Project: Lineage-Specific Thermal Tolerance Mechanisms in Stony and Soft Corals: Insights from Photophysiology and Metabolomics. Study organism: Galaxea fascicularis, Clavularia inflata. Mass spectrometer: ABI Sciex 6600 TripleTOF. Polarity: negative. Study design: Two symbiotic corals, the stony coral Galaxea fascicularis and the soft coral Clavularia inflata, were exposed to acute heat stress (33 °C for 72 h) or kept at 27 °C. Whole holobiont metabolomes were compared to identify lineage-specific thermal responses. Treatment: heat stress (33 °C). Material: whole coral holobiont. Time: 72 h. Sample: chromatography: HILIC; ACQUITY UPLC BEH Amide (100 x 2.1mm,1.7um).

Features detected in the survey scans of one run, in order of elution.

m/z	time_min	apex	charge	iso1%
93.009	0.10	9.1e6	-	-
103.015	0.13	9.6e6	-	-
122.000	0.14	6.8e6	-	-
109.004	0.18	5.9e6	-	-
110.000	0.18	2.1e6	-	-
106.041	0.21	8.6e6	-	-
79.030	0.22	5.4e6	-	-
93.009	0.23	9.3e6	-	-
112.015	0.26	2.9e6	-	-
106.041	0.28	8.7e6	-	-
79.030	0.28	5.7e6	-	-
91.030	0.29	9.0e6	-	-
122.000	0.32	7.2e6	-	-
87.020	0.32	5.0e6	-	-
746.839	0.33	9.6e6	1	22
395.407	0.33	9.3e6	-	-
397.920	0.33	9.1e6	-	-
417.389	0.33	8.9e6	-	-
412.398	0.33	8.6e6	-	-
398.919	0.33	7.9e6	-	-
752.831	0.33	7.8e6	-	-
350.904	0.33	7.4e6	-	-
376.917	0.33	7.1e6	-	-
311.100	0.33	6.8e6	-	-
114.926	0.33	6.1e6	-	-
441.057	0.33	6.1e6	2	38
377.915	0.33	6.0e6	-	-
398.899	0.33	6.0e6	-	-
379.930	0.33	5.4e6	-	-
340.978	0.33	5.2e6	-	-
403.003	0.33	4.9e6	-	-
399.919	0.33	4.8e6	-	-
850.775	0.33	4.7e6	-	-
398.402	0.33	4.5e6	-	-
402.005	0.33	4.5e6	-	-
378.913	0.33	4.4e6	-	-
582.887	0.33	4.1e6	-	-
584.885	0.33	4.0e6	-	-
439.060	0.33	3.9e6	2	40
852.772	0.33	3.8e6	-	-
380.942	0.33	3.8e6	-	-
421.890	0.33	3.7e6	-	-
638.678	0.33	3.7e6	-	-
848.778	0.33	3.6e6	-	-
300.049	0.33	3.3e6	-	-
347.908	0.33	3.3e6	-	-
420.892	0.33	3.2e6	-	-
432.880	0.33	3.1e6	-	-
744.842	0.33	3.1e6	-	-
116.923	0.33	2.5e6	-	-
433.878	0.33	2.5e6	-	-
79.956	0.33	1.6e6	-	-
296.086	0.34	9.8e6	2	21
639.678	0.34	9.4e6	2	48
485.191	0.34	8.4e6	-	-
297.084	0.34	8.2e6	-	-
722.085	0.34	7.9e6	1	62
720.087	0.34	7.9e6	-	-
643.175	0.34	7.6e6	-	-
641.178	0.34	7.5e6	-	-
310.101	0.34	7.3e6	2	43
440.059	0.34	6.2e6	2	43
487.187	0.34	6.0e6	-	-
332.062	0.34	5.7e6	-	-
531.186	0.34	5.6e6	-	-
644.175	0.34	5.2e6	2	105
260.109	0.34	5.2e6	-	-
339.088	0.34	5.0e6	-	-
331.681	0.34	4.9e6	3	37
332.347	0.34	4.7e6	3	71
680.631	0.34	4.3e6	-	-
333.013	0.34	4.2e6	-	-
681.630	0.34	3.9e6	1	70
717.588	0.34	3.9e6	-	-
345.974	0.34	3.2e6	-	-
587.129	0.34	3.2e6	-	-
275.062	0.34	3.2e6	-	-
334.059	0.34	3.1e6	-	-
442.056	0.34	3.0e6	-	-
422.070	0.34	2.3e6	-	-
319.690	0.34	2.3e6	-	-
679.633	0.34	2.2e6	-	-
86.000	0.34	1.9e6	-	-
765.196	0.34	1.2e6	-	-
650.672	0.34	1.2e6	-	-
998.392	0.35	9.0e6	-	-
712.858	0.35	6.9e6	1	21
539.131	0.35	5.1e6	-	-
996.394	0.35	5.0e6	-	-
248.098	0.35	4.6e6	-	-
633.156	0.35	4.4e6	-	-
1004.386	0.35	4.2e6	-	-
255.106	0.35	3.4e6	-	-
288.049	0.35	2.8e6	-	-
503.155	0.35	2.5e6	-	-
427.252	0.35	2.5e6	-	-
674.885	0.35	2.4e6	-	-
658.660	0.35	2.0e6	-	-
331.016	0.35	1.2e6	-	-
649.150	0.36	8.4e6	-	-
302.065	0.36	8.3e6	-	-
270.070	0.36	7.2e6	-	-
441.005	0.36	7.0e6	-	-
301.066	0.36	6.6e6	-	-
100.946	0.36	5.7e6	-	-
710.862	0.36	5.6e6	1	28
271.068	0.36	5.2e6	-	-
439.008	0.36	4.6e6	-	-
507.167	0.36	4.4e6	-	-
443.002	0.36	3.5e6	-	-
276.979	0.36	3.1e6	-	-
716.852	0.36	3.0e6	-	-
285.084	0.36	3.0e6	-	-
492.977	0.36	2.7e6	-	-
461.190	0.36	2.7e6	-	-
676.881	0.36	2.5e6	-	-
472.969	0.36	2.4e6	-	-
708.866	0.36	2.1e6	-	-
221.057	0.36	2.1e6	-	-
266.097	0.36	2.1e6	-	-
319.017	0.36	1.7e6	-	-
678.879	0.36	1.5e6	-	-
469.018	0.37	7.7e6	-	-
284.086	0.37	4.1e6	-	-
471.210	0.39	8.5e6	-	-
253.089	0.39	6.4e6	-	-
121.030	0.39	6.3e6	-	-
277.018	0.39	5.3e6	-	-
96.960	0.39	3.0e6	-	-
307.065	0.40	8.9e6	-	-
367.195	0.40	6.3e6	-	-
480.305	0.40	5.8e6	-	-
299.179	0.40	5.4e6	-	-
203.012	0.40	4.6e6	-	-
271.138	0.41	9.2e6	-	-
381.232	0.41	8.6e6	-	-
547.405	0.41	5.7e6	-	-
184.062	0.41	4.0e6	-	-
521.295	0.41	3.9e6	-	-
121.004	0.41	3.8e6	-	-
246.992	0.42	8.3e6	-	-
280.913	0.42	7.1e6	-	-
508.319	0.42	6.1e6	-	-
198.840	0.42	5.6e6	-	-
328.899	0.42	4.6e6	-	-
591.301	0.42	4.5e6	-	-
589.415	0.42	3.8e6	1	50
79.956	0.42	3.0e6	-	-
541.288	0.42	2.8e6	-	-
220.887	0.43	9.9e6	-	-
196.843	0.43	9.5e6	-	-
128.968	0.43	9.3e6	-	-
397.227	0.43	8.6e6	-	-
226.830	0.43	7.4e6	-	-
593.260	0.43	7.1e6	-	-
263.023	0.43	5.2e6	-	-
215.002	0.43	4.9e6	-	-
234.077	0.43	4.3e6	-	-
288.778	0.43	4.0e6	-	-
222.884	0.43	4.0e6	-	-
509.294	0.43	3.6e6	-	-
291.018	0.43	3.2e6	-	-
126.020	0.43	3.0e6	-	-
152.035	0.43	2.5e6	-	-
279.099	0.43	2.1e6	-	-
275.023	0.44	9.4e6	-	-
617.446	0.44	9.3e6	1	64
183.012	0.44	5.8e6	-	-
506.222	0.44	5.6e6	-	-
274.987	0.44	5.1e6	-	-
279.117	0.44	4.5e6	-	-
603.430	0.44	4.1e6	-	-
276.140	0.44	4.0e6	-	-
373.140	0.44	3.7e6	-	-
275.104	0.44	3.5e6	-	-
604.433	0.44	3.1e6	-	-
282.186	0.44	2.5e6	-	-
315.137	0.44	2.5e6	-	-
523.311	0.45	8.6e6	-	-
509.332	0.45	7.9e6	-	-
327.954	0.45	6.3e6	-	-
91.055	0.45	5.0e6	-	-
495.315	0.45	4.9e6	-	-
220.062	0.45	4.8e6	-	-
510.335	0.45	4.7e6	-	-
564.228	0.45	4.0e6	-	-
122.958	0.45	3.2e6	-	-
408.185	0.45	2.4e6	-	-
525.326	0.45	1.9e6	-	-
413.136	0.45	1.8e6	-	-
233.057	0.46	6.8e6	-	-
323.169	0.46	5.2e6	-	-
210.041	0.46	5.0e6	-	-
424.180	0.46	4.8e6	-	-
337.184	0.46	4.2e6	-	-
656.493	0.46	2.7e6	-	-
374.887	0.46	2.7e6	-	-
212.006	0.46	2.4e6	-	-
80.002	0.46	1.1e6	-	-
642.478	0.47	7.9e6	-	-
109.004	0.47	5.9e6	-	-
221.086	0.47	5.6e6	-	-
309.153	0.47	4.3e6	-	-
383.190	0.47	4.0e6	-	-
410.165	0.47	3.7e6	-	-
134.025	0.47	3.4e6	-	-
497.295	0.47	2.1e6	-	-
298.921	0.47	1.7e6	-	-
626.482	0.47	1.6e6	-	-
113.036	0.47	1.3e6	-	-
118.965	0.47	1.2e6	-	-
110.940	0.47	1.0e6	-	-
161.011	0.47	1.0e6	-	-
169.015	0.47	9.9e5	-	-
72.993	0.47	9.3e5	-	-
162.056	0.49	4.2e6	-	-
198.006	0.49	3.6e6	-	-
389.270	0.49	3.1e6	-	-
262.072	0.49	2.9e6	-	-
345.977	0.49	2.2e6	-	-
79.957	0.49	1.4e6	-	-
104.025	0.49	1.1e6	-	-
586.452	0.50	9.6e6	1	42
480.902	0.50	6.3e6	-	-
481.901	0.50	5.7e6	2	41
136.040	0.50	4.7e6	-	-
202.062	0.50	3.9e6	-	-
563.399	0.50	3.2e6	-	-
495.279	0.50	3.1e6	-	-
293.114	0.50	2.3e6	-	-
301.131	0.50	2.2e6	-	-
115.030	0.50	2.1e6	-	-
327.233	0.51	9.8e6	-	-
317.143	0.51	7.8e6	-	-
84.951	0.51	5.4e6	-	-
442.191	0.51	5.1e6	-	-
504.895	0.51	5.0e6	-	-
159.971	0.51	4.4e6	-	-
96.009	0.51	3.7e6	-	-
285.145	0.51	2.9e6	-	-
505.894	0.51	2.9e6	-	-
503.896	0.51	2.1e6	-	-
207.070	0.51	2.0e6	-	-
275.202	0.52	7.8e6	-	-
279.233	0.52	6.9e6	-	-
150.056	0.52	5.4e6	-	-
191.046	0.52	4.1e6	-	-
612.467	0.52	3.7e6	-	-
277.218	0.52	2.7e6	-	-
184.052	0.52	2.5e6	-	-
112.999	0.53	9.5e6	-	-
99.020	0.53	8.4e6	-	-
287.202	0.53	7.8e6	-	-
90.010	0.53	6.8e6	-	-
630.477	0.53	6.6e6	-	-
795.594	0.53	6.5e6	-	-
165.067	0.53	6.3e6	-	-
683.428	0.53	6.1e6	-	-
1035.553	0.53	5.6e6	-	-
531.068	0.53	5.1e6	-	-
289.181	0.53	5.0e6	-	-
96.960	0.53	5.0e6	-	-
644.492	0.53	4.3e6	-	-
419.353	0.53	3.6e6	-	-
124.041	0.53	3.3e6	-	-
152.035	0.53	3.2e6	-	-
82.030	0.53	3.1e6	-	-
504.095	0.53	2.8e6	-	-
347.259	0.53	2.2e6	-	-
100.004	0.53	1.9e6	-	-
107.036	0.53	1.9e6	-	-
341.177	0.53	1.6e6	-	-
239.129	0.54	8.9e6	-	-
477.359	0.54	8.9e6	-	-
761.453	0.54	8.8e6	-	-
78.919	0.54	8.0e6	-	-
831.540	0.54	7.8e6	-	-
426.228	0.54	7.2e6	-	-
188.963	0.54	6.6e6	-	-
616.462	0.54	6.5e6	-	-
763.467	0.54	5.5e6	-	-
889.548	0.54	5.4e6	-	-
812.595	0.54	5.1e6	1	57
156.067	0.54	5.1e6	-	-
323.260	0.54	5.0e6	-	-
177.067	0.54	4.7e6	-	-
330.029	0.54	4.1e6	-	-
1034.551	0.54	4.0e6	-	-
811.589	0.54	2.8e6	-	-
829.598	0.54	2.6e6	-	-
157.052	0.54	2.3e6	-	-
459.348	0.54	2.3e6	-	-
127.015	0.54	2.0e6	-	-
463.378	0.54	1.8e6	-	-
119.036	0.54	1.7e6	-	-
212.057	0.55	9.7e6	-	-
361.202	0.55	8.3e6	-	-
269.191	0.55	8.1e6	-	-
207.012	0.55	8.0e6	-	-
499.343	0.55	7.9e6	-	-
303.197	0.55	7.8e6	-	-
251.104	0.55	6.9e6	-	-
451.344	0.55	6.6e6	-	-
669.403	0.55	6.1e6	-	-
594.391	0.55	4.5e6	-	-
318.216	0.55	4.1e6	-	-
431.208	0.55	4.0e6	-	-
502.246	0.55	3.9e6	-	-
551.374	0.55	2.0e6	-	-
600.432	0.56	6.2e6	-	-
409.179	0.56	5.9e6	-	-
224.028	0.56	5.6e6	-	-
196.062	0.56	5.5e6	-	-
832.492	0.56	5.2e6	-	-
416.208	0.56	5.1e6	-	-
412.180	0.56	4.7e6	-	-
369.171	0.56	4.6e6	-	-
294.133	0.56	4.5e6	-	-
415.213	0.56	3.9e6	-	-
518.240	0.56	3.9e6	-	-
225.025	0.56	3.8e6	-	-
164.035	0.56	3.1e6	-	-
240.060	0.56	3.1e6	-	-
401.198	0.56	2.3e6	-	-
179.108	0.56	2.2e6	-	-
586.416	0.56	2.0e6	-	-
828.590	0.56	1.7e6	-	-
375.182	0.57	9.8e6	1	24
491.230	0.57	9.7e6	-	-
574.416	0.57	9.2e6	-	-
397.169	0.57	5.1e6	-	-
462.372	0.57	4.6e6	-	-
182.046	0.57	3.1e6	-	-
217.124	0.57	3.1e6	-	-
562.221	0.57	2.1e6	-	-
443.317	0.57	1.6e6	-	-
597.396	0.59	9.4e6	-	-
362.136	0.59	9.0e6	-	-
112.972	0.59	3.5e6	-	-
135.031	0.60	1.0e7	-	-
475.344	0.60	7.6e6	-	-
477.214	0.60	6.3e6	-	-
203.083	0.60	5.9e6	-	-
493.354	0.60	5.8e6	-	-
507.331	0.60	4.0e6	-	-
359.186	0.60	3.8e6	-	-
570.330	0.60	3.7e6	-	-
344.186	0.60	2.7e6	-	-
206.119	0.60	2.5e6	-	-
179.071	0.60	1.8e6	-	-
293.133	0.61	9.5e6	2	35
361.202	0.61	9.2e6	-	-
286.125	0.61	8.2e6	2	44
301.181	0.61	7.2e6	-	-
319.192	0.61	3.6e6	-	-
547.235	0.61	3.5e6	-	-
255.176	0.61	2.5e6	-	-
749.513	0.61	2.2e6	-	-
309.150	0.62	9.4e6	-	-
265.160	0.62	8.4e6	-	-
840.502	0.62	8.0e6	-	-
343.155	0.62	6.1e6	-	-
407.208	0.63	8.4e6	-	-
813.485	0.63	7.1e6	-	-
165.989	0.63	6.8e6	-	-
632.456	0.64	5.2e6	-	-
193.000	0.64	3.6e6	-	-
78.959	0.65	9.6e6	-	-
253.254	0.65	9.5e6	-	-
439.179	0.65	9.3e6	-	-
463.225	0.65	6.9e6	-	-
415.262	0.65	6.6e6	-	-
431.255	0.65	5.8e6	-	-
783.529	0.65	5.7e6	-	-
100.814	0.65	5.6e6	-	-
277.208	0.65	5.4e6	-	-
293.249	0.65	4.1e6	-	-
291.197	0.66	9.2e6	-	-
152.996	0.66	8.4e6	-	-
421.272	0.66	7.9e6	-	-
175.149	0.66	7.2e6	-	-
363.231	0.66	7.2e6	-	-
423.289	0.66	4.8e6	-	-
289.181	0.66	4.3e6	-	-
343.228	0.66	3.7e6	-	-
387.254	0.66	3.4e6	-	-
241.217	0.67	8.8e6	-	-
866.518	0.67	7.5e6	1	62
441.322	0.67	7.1e6	-	-
363.254	0.67	6.9e6	-	-
789.484	0.67	6.5e6	-	-
761.453	0.67	6.4e6	-	-
935.577	0.67	5.7e6	-	-
819.529	0.67	5.5e6	-	-
305.249	0.67	4.8e6	-	-
247.170	0.67	3.3e6	-	-
1069.556	0.68	9.6e6	1	56
588.411	0.68	7.9e6	-	-
349.202	0.68	5.6e6	-	-
709.432	0.68	5.1e6	-	-
